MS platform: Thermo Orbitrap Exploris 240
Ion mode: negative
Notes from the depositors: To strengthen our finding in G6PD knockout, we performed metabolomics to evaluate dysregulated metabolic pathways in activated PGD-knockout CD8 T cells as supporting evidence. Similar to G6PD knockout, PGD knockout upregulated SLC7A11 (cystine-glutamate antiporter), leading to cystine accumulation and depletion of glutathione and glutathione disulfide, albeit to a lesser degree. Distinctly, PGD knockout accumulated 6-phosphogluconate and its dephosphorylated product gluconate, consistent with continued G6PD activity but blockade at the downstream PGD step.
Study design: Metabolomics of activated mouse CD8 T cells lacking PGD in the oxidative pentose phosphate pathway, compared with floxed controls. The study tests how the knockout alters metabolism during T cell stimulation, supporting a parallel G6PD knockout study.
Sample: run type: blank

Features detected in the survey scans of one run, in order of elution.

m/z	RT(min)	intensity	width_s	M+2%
110.976	18.22	4.3e3	14	-
194.904	18.25	3.5e4	12	-
234.907	18.25	9.6e3	53	-
184.986	18.25	4.2e3	12	-
219.051	18.25	4.0e3	19	-
174.943	18.27	1.5e4	44	-
234.907	18.27	9.3e3	44	-
252.936	18.27	5.5e3	86	-
228.005	18.27	4.2e3	79	-
177.092	18.27	3.9e3	58	-
354.846	18.30	6.1e3	112	-
254.907	18.30	5.9e3	76	-
142.996	18.30	4.4e3	10	-
454.812	18.36	3.8e3	24	-
297.869	18.39	4.4e3	93	-
118.952	18.39	4.3e3	9	-
218.986	18.42	3.3e3	17	-
312.902	18.45	5.8e3	87	-
194.901	18.51	1.0e4	41	-
159.010	18.51	5.1e3	38	-
262.976	18.51	4.6e3	14	-
340.875	18.51	4.0e3	37	-
247.950	18.51	3.6e3	34	-
154.998	18.51	3.5e3	11	-
292.869	18.51	3.3e3	18	-
173.118	18.51	3.3e3	14	-
203.082	18.53	4.2e3	47	-
142.996	18.53	3.9e3	30	-
269.212	18.53	3.9e3	34	-
114.936	18.56	3.0e4	32	-
172.962	18.59	9.3e3	21	-
141.021	18.59	5.5e3	30	-
172.963	18.59	5.1e3	37	-
155.006	18.59	4.1e3	38	-
252.917	18.62	2.1e4	93	-
234.907	18.62	1.2e4	42	-
227.693	18.65	1.6e4	18	-
184.986	18.65	4.1e3	25	-
435.813	18.68	4.9e3	52	-
368.933	18.68	3.7e3	21	-
